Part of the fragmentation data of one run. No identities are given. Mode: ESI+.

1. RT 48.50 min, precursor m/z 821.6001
577.5448[100]
578.2667[5]
603.5667[2]
604.5848[10]
649.5597[14]
650.5356[1]
776.5396[2]

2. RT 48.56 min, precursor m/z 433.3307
98.9843[100]
109.1014[2]
149.0234[48]
149.0457[1]
208.9528[9]
210.9503[12]
212.9474[2]
238.9985[2]
345.0141[2]
363.0251[6]

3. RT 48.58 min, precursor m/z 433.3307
85.1111[35]
127.0498[58]
141.0725[56]
148.9659[18]
275.0849[92]
289.0686[100]
293.1520[30]
307.2243[22]
320.9088[34]
322.9785[29]

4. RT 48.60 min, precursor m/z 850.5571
184.0372[7]
341.2646[11]
367.2721[11]
577.5071[9]
651.5601[100]
665.5472[9]
749.6074[7]
791.6565[11]
805.5465[6]
832.7085[21]

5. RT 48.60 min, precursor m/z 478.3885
95.0859[50]
97.0653[55]
100.1123[98]
113.0605[38]
115.0759[36]
149.0231[93]
184.0733[100]
259.0979[31]
419.2501[51]
474.1385[34]

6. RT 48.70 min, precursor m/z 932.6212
249.1068[1]
268.9814[3]
286.9903[100]
287.9934[14]
305.0015[5]
349.2136[1]
462.4568[1]
486.2020[2]
648.2595[2]
770.4728[2]

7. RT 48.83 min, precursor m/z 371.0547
129.1204[5]
147.0644[4]
194.9883[12]
241.0951[5]
259.1763[15]
295.0481[5]
329.0192[48]
353.1195[10]
355.1066[100]
371.0591[4]

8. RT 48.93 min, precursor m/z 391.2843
113.0632[34]
148.9592[100]
166.9431[20]
233.1092[2]
261.1015[18]
279.1061[95]
331.2517[2]
345.3135[1]
373.2908[7]
391.2875[3]

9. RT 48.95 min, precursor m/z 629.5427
267.3175[5]
269.2571[5]
270.2140[5]
271.1740[7]
289.1769[6]
341.2828[58]
342.2852[100]
343.2641[60]
345.2749[24]
611.6068[7]

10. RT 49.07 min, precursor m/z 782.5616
184.0111[100]
185.0050[21]
186.0020[8]
526.4469[2]
565.5601[7]
599.5503[2]
641.5404[11]
722.6819[3]
723.5175[13]
764.4900[4]

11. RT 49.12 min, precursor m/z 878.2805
281.0269[20]
341.0312[11]
355.0574[100]
371.1122[26]
429.1065[27]
445.1422[30]
503.1970[26]
519.0771[8]
577.0940[19]
815.2520[44]

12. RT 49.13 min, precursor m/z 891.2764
603.6765[38]
606.2826[43]
803.6093[49]
830.6117[29]
831.5659[45]
832.5724[44]
833.7349[27]
837.2600[33]
872.6924[62]
873.6357[100]

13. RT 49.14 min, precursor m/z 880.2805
281.0285[23]
355.0639[100]
356.0408[55]
357.0629[59]
371.1852[26]
447.1246[30]
505.1205[25]
793.5302[34]
816.3517[27]
817.2184[85]

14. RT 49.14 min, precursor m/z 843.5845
163.0867[13]
184.0730[100]
185.0776[11]
198.9737[12]
270.3156[7]
305.9799[13]
376.6583[6]
434.2610[7]
486.6873[7]
636.2034[7]

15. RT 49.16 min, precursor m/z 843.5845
483.3294[9]
519.4784[11]
583.5326[100]
599.6372[10]
603.4521[14]
658.6003[66]
783.5402[17]
784.6040[11]
807.4875[14]
825.6967[60]

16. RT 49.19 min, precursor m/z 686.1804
184.0731[11]
223.0634[59]
225.0429[19]
281.0512[43]
285.0097[22]
299.0617[53]
341.0181[11]
355.0699[100]
359.0285[13]
429.0888[16]

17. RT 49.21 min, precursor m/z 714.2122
267.0506[3]
281.0250[3]
355.0584[85]
355.7684[4]
371.0810[76]
373.1699[3]
429.1182[12]
445.1889[3]
573.5281[100]
696.5084[3]

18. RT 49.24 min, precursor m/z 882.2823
355.0552[59]
356.1259[51]
357.0954[92]
358.0834[54]
359.1123[33]
431.1117[36]
447.1950[27]
505.2298[25]
818.4346[33]
819.2275[100]

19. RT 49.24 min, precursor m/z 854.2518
355.0829[14]
356.0909[12]
357.0786[22]
358.0835[9]
359.0381[7]
373.0667[6]
431.1133[7]
447.1500[9]
505.2257[9]
819.1112[100]

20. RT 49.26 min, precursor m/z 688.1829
184.0732[44]
223.0634[78]
225.0461[34]
281.0512[52]
283.0483[34]
299.0614[57]
301.0589[39]
355.0697[78]
356.0704[47]
357.0679[100]

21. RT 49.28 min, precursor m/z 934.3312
287.0034[55]
288.0952[31]
628.7252[26]
629.7572[100]
674.6591[53]
804.6954[17]
832.6099[17]
874.6210[27]
916.0901[54]
916.8839[72]

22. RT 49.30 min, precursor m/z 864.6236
184.0732[100]
222.0136[12]
225.0234[3]
230.0962[3]
237.9876[19]
581.1735[4]
659.8112[4]
665.5161[6]
704.5112[3]
852.2533[5]

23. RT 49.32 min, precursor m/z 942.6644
341.3358[12]
539.3428[13]
628.5414[16]
668.5918[16]
683.1544[19]
780.5441[13]
824.8810[13]
910.5857[16]
911.5061[16]
924.7694[100]

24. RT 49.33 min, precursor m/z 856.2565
95.0230[3]
95.1341[28]
124.9998[4]
184.0732[100]
222.0126[3]
769.4755[10]

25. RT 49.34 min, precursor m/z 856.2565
184.0639[5]
357.1619[1]
358.1550[1]
359.0898[1]
755.6859[1]
769.6010[3]
821.1453[5]
837.7860[1]
838.6865[1]
856.2479[100]

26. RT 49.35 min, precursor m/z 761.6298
183.9698[100]
184.9827[16]
523.3427[4]
576.4944[8]
590.6146[4]
620.5200[23]
635.5186[6]
702.5347[7]
718.5466[26]
743.6001[24]

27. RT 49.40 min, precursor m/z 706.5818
124.9998[2]
184.0734[100]
185.0771[19]
186.0778[15]
187.0807[2]

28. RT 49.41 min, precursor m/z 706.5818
184.0045[100]
184.9589[31]
185.9619[23]
186.9385[4]
688.6060[15]

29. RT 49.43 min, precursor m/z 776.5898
183.9789[94]
392.2937[36]
591.5125[38]
635.5536[81]
650.4823[47]
717.5199[39]
718.5311[86]
758.6023[100]
759.5042[15]
776.5925[40]

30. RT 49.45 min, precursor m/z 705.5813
124.9998[3]
184.0733[100]
185.0770[27]
186.0776[11]

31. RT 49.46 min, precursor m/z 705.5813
184.0170[100]
184.9804[36]
185.9877[13]
687.5648[20]

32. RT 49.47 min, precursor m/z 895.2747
634.3140[60]
726.9319[72]
730.4713[56]
793.2607[99]
831.6377[56]
835.7678[100]
836.5485[91]
837.7228[81]
876.6029[83]
877.7091[57]

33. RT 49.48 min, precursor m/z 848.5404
184.0316[2]
221.9413[100]
603.5594[3]
604.5383[16]
627.5282[17]
649.5198[76]
747.5201[76]
789.5039[3]
830.0425[2]
830.7385[3]

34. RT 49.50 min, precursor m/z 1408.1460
703.6171[56]
704.6077[100]
705.5914[52]
706.2510[2]
717.5829[2]
718.6282[6]
719.6564[3]
886.6342[28]
887.6781[68]
888.6470[51]

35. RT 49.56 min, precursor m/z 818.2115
183.9834[71]
400.4254[23]
418.3580[21]
632.5068[12]
633.5913[54]
717.4537[11]
759.5255[22]
782.7854[13]
799.7576[40]
800.6722[100]

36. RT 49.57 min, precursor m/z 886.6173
257.9443[5]
283.0321[7]
626.5393[6]
629.6112[9]
701.5419[11]
703.5785[100]
785.5897[6]
827.6298[7]
867.6954[5]
868.7577[19]

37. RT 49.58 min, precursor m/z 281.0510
163.2061[8]
207.1671[7]
209.1834[10]
221.2192[64]
235.2208[6]
237.2319[10]
239.0534[6]
245.2075[16]
263.2399[100]
264.2476[9]

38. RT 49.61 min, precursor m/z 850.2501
281.0730[11]
341.0776[4]
355.0405[52]
371.0542[21]
429.0409[15]
445.0555[17]
503.0630[19]
519.1002[9]
577.0284[11]
815.0859[100]

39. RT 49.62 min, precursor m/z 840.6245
183.9882[11]
570.3223[7]
654.5983[4]
655.5916[100]
781.5446[3]
782.6021[49]
808.7291[4]
822.6517[14]
823.6096[3]
840.6310[4]

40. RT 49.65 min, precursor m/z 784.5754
184.0082[100]
185.0164[23]
186.0296[9]
521.5062[2]
643.6182[5]
724.6306[2]
725.5359[6]
726.6666[5]
765.7299[2]
766.6855[6]

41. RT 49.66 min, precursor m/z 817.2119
183.9872[68]
518.2927[27]
618.5892[21]
631.6246[25]
632.6251[48]
731.6189[22]
732.6447[19]
757.6139[23]
798.6527[100]
799.7367[89]

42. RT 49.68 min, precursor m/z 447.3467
85.0924[17]
141.1084[70]
148.9614[6]
167.0352[1]
286.8881[2]
289.0613[100]
289.9693[1]
307.1773[32]
429.4794[2]
431.0171[7]

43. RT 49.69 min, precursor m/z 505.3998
281.0454[32]
281.9939[38]
283.0808[44]
417.1455[26]
445.4603[15]
447.3081[14]
460.4577[36]
487.3438[100]
488.3626[46]
489.1214[15]

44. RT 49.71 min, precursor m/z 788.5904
183.9704[26]
603.5636[100]
647.5167[67]
729.6228[10]
730.5656[7]
745.4932[3]
752.7338[2]
753.7264[2]
769.8053[4]
770.7058[14]

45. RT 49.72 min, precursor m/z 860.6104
110.0218[7]
120.9661[14]
184.0733[100]
207.9980[75]
262.0517[19]
283.0194[11]
557.5493[6]
603.5350[15]
653.5510[17]
675.5300[20]

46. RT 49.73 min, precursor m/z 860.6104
257.9886[53]
603.5526[100]
653.6688[24]
675.5837[89]
759.6011[33]
773.6146[31]
801.6199[18]
802.6940[14]
842.6503[91]
843.7725[25]

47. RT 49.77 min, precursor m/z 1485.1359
703.6375[55]
704.5990[4]
717.6737[3]
781.8036[5]
782.6276[77]
783.4468[4]
796.6868[10]
964.8861[6]
965.6931[100]
966.7136[3]

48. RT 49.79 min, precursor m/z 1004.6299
259.1090[11]
588.6667[15]
649.4577[11]
785.7162[14]
803.5808[11]
886.7444[12]
959.8615[12]
972.8180[15]
986.1388[13]
986.9296[100]

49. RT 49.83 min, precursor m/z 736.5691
184.0077[100]
185.0758[23]
186.1087[8]
373.2535[8]
551.5416[8]
595.5485[22]
677.5066[13]
691.5442[12]
693.4816[17]
718.5258[23]

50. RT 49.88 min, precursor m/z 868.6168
258.0194[69]
564.3755[23]
611.6014[65]
683.6774[100]
767.5544[28]
781.4773[18]
809.7648[30]
810.6621[24]
836.7137[24]
850.6240[81]

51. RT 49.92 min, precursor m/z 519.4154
184.1028[12]
459.4898[11]
460.4483[12]
461.4066[11]
474.2259[31]
483.4056[12]
500.4666[11]
501.4378[84]
502.4871[100]
503.2852[15]

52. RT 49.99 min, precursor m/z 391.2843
113.0484[37]
148.9498[97]
166.9548[19]
251.1539[2]
260.3157[5]
261.1566[19]
279.0771[100]
279.8816[2]
328.2550[2]
373.2449[9]

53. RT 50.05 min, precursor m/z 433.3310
127.0699[67]
141.0592[71]
148.9558[22]
275.0946[100]
289.1115[97]
293.1696[31]
307.1660[20]
320.9279[43]
322.9054[28]
415.4472[37]

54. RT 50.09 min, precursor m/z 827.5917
184.0721[32]
305.9664[15]
307.0220[12]
642.6796[25]
645.5503[16]
767.5469[17]
768.6147[15]
769.5618[100]
809.6709[63]
827.5984[18]

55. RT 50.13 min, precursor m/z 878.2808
280.9614[18]
340.9670[15]
355.0425[100]
371.0792[35]
429.0538[20]
445.1039[27]
503.1615[33]
519.1292[12]
815.1644[52]
819.5796[12]

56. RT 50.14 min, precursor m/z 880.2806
355.0371[100]
356.0281[43]
357.0405[70]
371.1147[30]
373.1158[27]
429.0676[23]
431.1913[26]
447.1662[25]
793.5634[48]
817.2859[72]

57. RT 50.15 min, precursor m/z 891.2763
626.6545[41]
725.6344[46]
792.8181[45]
801.6597[44]
805.8221[40]
806.6763[55]
809.6405[46]
859.6216[56]
872.7539[100]
873.6830[66]

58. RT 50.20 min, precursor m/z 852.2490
355.0295[29]
355.9929[13]
357.0845[17]
371.1545[9]
373.1469[10]
505.1246[9]
627.7079[9]
793.6019[10]
817.2043[100]
834.6039[10]

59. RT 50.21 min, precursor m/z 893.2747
605.6848[49]
708.7627[39]
753.4673[47]
794.7300[47]
806.6123[39]
829.7233[47]
833.6582[46]
861.7867[45]
874.6078[53]
875.7089[100]

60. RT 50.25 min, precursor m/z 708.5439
124.9999[3]
184.0734[100]
185.0770[26]
186.0777[12]

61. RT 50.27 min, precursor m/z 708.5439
184.0360[100]
184.9968[33]
186.0297[13]
663.3722[3]

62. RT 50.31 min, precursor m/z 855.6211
324.2330[23]
389.2291[20]
469.2135[5]
496.2633[5]
570.2980[30]
611.5380[100]
670.5990[5]
796.5142[15]
810.5688[29]
837.5212[7]

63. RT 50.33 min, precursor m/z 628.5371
237.0002[27]
238.0147[12]
238.9882[16]
269.2578[6]
270.1860[7]
341.2909[99]
342.2909[100]
343.1060[6]
610.4628[9]
611.4509[6]

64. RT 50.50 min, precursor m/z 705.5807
183.9845[100]
185.0216[11]
186.0539[11]
395.3641[1]
468.3879[2]
621.8511[1]
687.6968[9]

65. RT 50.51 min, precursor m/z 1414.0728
706.5540[62]
707.5598[100]
708.5564[63]
720.5662[9]
721.5621[15]
722.5619[8]
889.6105[2]
890.6034[6]
891.6028[5]
1355.0598[7]

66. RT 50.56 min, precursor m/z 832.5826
184.0269[100]
281.0255[6]
355.0455[22]
429.1231[2]
503.2180[4]
647.5795[13]
667.2482[3]
772.6091[4]
773.5406[3]
814.6770[6]

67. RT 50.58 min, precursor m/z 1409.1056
685.6753[2]
703.6016[66]
704.6029[2]
706.5833[69]
717.7103[4]
720.7240[8]
886.8489[2]
889.6162[100]
890.5013[2]

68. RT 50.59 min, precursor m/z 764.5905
137.8302[2]
165.8036[2]
184.0732[100]
185.0766[12]
307.9331[3]
337.2749[3]
396.6637[2]
624.5074[14]
694.0831[3]
706.5266[4]

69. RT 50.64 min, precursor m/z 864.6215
540.7224[21]
563.1032[23]
604.6456[10]
679.6787[100]
728.5834[45]
801.3134[32]
805.7712[17]
806.6982[38]
846.6002[41]
847.6418[8]

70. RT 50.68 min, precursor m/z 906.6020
340.9980[24]
355.0372[63]
429.0691[100]
430.0530[20]
728.6411[37]
846.4745[20]
847.4932[34]
861.5825[32]
888.7145[65]
889.7256[30]

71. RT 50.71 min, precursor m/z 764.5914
184.0127[13]
578.7100[2]
579.6824[6]
623.5452[100]
624.5580[2]
706.5674[85]
707.5096[2]
746.5417[1]

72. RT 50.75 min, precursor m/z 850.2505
222.0008[12]
355.0270[37]
371.0500[15]
445.0723[15]
577.0619[12]
655.5873[100]
749.4614[12]
814.6364[12]
815.2897[59]
832.5222[28]

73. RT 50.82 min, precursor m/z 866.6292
184.0019[14]
627.5652[6]
681.5601[100]
728.6906[7]
803.5226[8]
806.9131[22]
807.6726[24]
808.6620[27]
834.5184[7]
848.6652[47]

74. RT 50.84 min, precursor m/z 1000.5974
349.2282[10]
640.4343[10]
729.6105[17]
882.8837[9]
938.9205[9]
941.8767[14]
946.7443[12]
957.5397[10]
970.7703[20]
982.7000[100]

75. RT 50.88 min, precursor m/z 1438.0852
706.5638[90]
707.6644[2]
720.5674[12]
732.5625[100]
746.5884[14]
791.7650[1]
817.6949[2]
889.6843[5]
915.7362[4]
1379.1027[6]

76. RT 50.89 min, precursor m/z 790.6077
95.0856[3]
121.1012[3]
125.0000[3]
184.0732[100]
185.0773[3]
262.2521[5]
264.2687[10]
363.2888[7]
605.5494[15]
649.5186[10]

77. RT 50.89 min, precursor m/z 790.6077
184.0009[8]
604.6699[2]
605.5642[100]
606.5432[2]
610.6549[5]
628.6577[2]
649.5199[70]
730.6094[2]
732.5800[33]
772.5889[5]

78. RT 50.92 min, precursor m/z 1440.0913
706.6016[60]
707.6035[93]
708.5903[51]
721.7081[13]
732.6188[57]
733.6241[100]
734.5952[66]
747.6285[15]
748.6167[12]
1381.1440[12]

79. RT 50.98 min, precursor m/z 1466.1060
732.6036[62]
733.6095[100]
734.5748[60]
746.6014[10]
747.6135[14]
748.6202[9]
915.6466[3]
916.6989[6]
917.6412[5]
1407.0886[6]

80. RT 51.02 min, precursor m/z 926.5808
548.6582[20]
550.2475[16]
706.7310[17]
718.5848[16]
732.6755[16]
866.5563[32]
867.6040[38]
890.8029[25]
908.6478[100]
909.4211[17]

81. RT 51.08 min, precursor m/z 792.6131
183.9912[32]
605.5066[19]
606.5934[22]
607.5774[95]
623.5000[54]
650.5012[12]
651.5339[83]
733.5231[44]
734.5619[100]
774.5905[45]

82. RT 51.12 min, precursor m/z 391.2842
71.1015[13]
113.0715[34]
148.9602[95]
166.9677[21]
261.2188[18]
279.1190[100]
279.7647[5]
345.1885[1]
355.4020[1]
373.4066[9]

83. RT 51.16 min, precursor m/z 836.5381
184.0640[1]
354.9349[1]
563.1034[3]
579.0804[3]
651.5831[100]
652.5254[2]
653.1589[3]
754.5956[18]
801.1849[11]
818.6354[2]

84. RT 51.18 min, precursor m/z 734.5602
184.0411[100]
184.9850[26]
185.9964[12]

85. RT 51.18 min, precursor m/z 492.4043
149.0233[53]
184.0735[100]
226.8471[5]
297.8629[7]
347.1837[6]
381.6813[7]
416.7405[6]
428.3142[7]

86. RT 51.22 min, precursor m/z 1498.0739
732.6082[77]
733.6462[22]
746.6486[19]
747.6554[15]
748.6270[14]
764.7407[23]
765.7133[17]
766.6366[100]
1131.6199[35]
1439.0020[14]

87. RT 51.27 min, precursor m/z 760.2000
184.0465[44]
266.9941[12]
281.0475[6]
341.0263[8]
355.0693[90]
371.0906[100]
372.9732[6]
429.1126[27]
445.1485[44]
700.4885[7]

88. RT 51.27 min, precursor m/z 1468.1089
98.9845[2]
124.9999[5]
184.0732[100]
185.0771[20]
186.0778[10]
1297.7251[3]

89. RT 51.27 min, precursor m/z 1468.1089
732.6084[30]
733.6359[90]
734.6324[100]
735.6199[78]
736.6394[27]
747.6310[10]
748.7562[19]
749.7064[10]
917.7318[7]
1409.1870[8]

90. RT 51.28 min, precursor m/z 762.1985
183.9954[97]
355.0278[81]
356.0617[43]
357.0513[77]
371.0610[89]
372.0693[53]
373.0383[100]
447.1046[55]
702.4908[70]
703.5033[37]

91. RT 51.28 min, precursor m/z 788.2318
120.9663[19]
125.0001[4]
164.0084[25]
184.0734[100]
185.0773[5]
624.5077[14]
625.5095[4]
645.4857[4]
646.4896[49]
647.4933[14]

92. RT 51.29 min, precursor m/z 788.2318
184.0211[16]
355.0718[7]
371.0991[7]
603.5958[36]
646.5444[76]
647.5532[30]
664.5374[8]
743.5507[9]
744.5375[100]
745.5503[28]

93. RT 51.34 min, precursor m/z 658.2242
163.0604[8]
165.0566[1]
181.0714[2]
223.0631[1]
237.0793[100]
238.0797[32]
239.0759[42]
311.0981[6]
312.0983[3]
313.0956[4]

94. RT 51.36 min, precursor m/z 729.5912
183.9795[100]
524.4645[1]
545.5026[2]
546.4679[8]
588.5129[5]
669.4720[15]
670.4725[87]
671.4181[2]
711.5934[17]
729.5820[1]

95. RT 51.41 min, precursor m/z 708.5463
124.9999[3]
184.0733[100]
185.0770[26]
186.0777[12]

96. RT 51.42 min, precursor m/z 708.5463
184.0187[100]
185.0441[32]
186.0584[16]
690.6685[1]

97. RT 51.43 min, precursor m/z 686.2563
184.0246[21]
355.0436[34]
371.2040[37]
429.1732[36]
430.1180[25]
431.1184[51]
562.5377[27]
609.2016[100]
626.4534[23]
668.5272[15]

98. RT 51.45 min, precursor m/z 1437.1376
704.6907[5]
705.5892[58]
719.5948[3]
732.5765[100]
733.6152[6]
746.6459[8]
835.7816[2]
915.6110[90]
916.6490[5]
917.6499[3]

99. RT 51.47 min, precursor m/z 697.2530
146.9819[71]
147.9852[11]
184.0733[100]
185.0765[12]
190.8539[4]
244.7390[5]
275.7397[5]
551.4934[16]
573.4797[15]
587.3989[4]

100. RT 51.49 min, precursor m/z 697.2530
184.0576[7]
336.2328[5]
551.5493[6]
571.4816[9]
572.5276[25]
573.5248[100]
638.4509[5]
651.5256[6]
679.4612[13]
680.4814[6]

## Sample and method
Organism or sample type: Mus musculus
MS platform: LTQ Orbitrap Velos Pro
Preparation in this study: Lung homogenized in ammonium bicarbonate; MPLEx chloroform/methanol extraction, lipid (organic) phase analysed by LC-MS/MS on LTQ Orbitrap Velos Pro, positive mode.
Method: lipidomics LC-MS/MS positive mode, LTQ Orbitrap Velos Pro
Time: 1 days
Material: lung
Study: Mouse lung lipidomics response to a wild type infectious clone of H7N9 Influenza virus and mutants
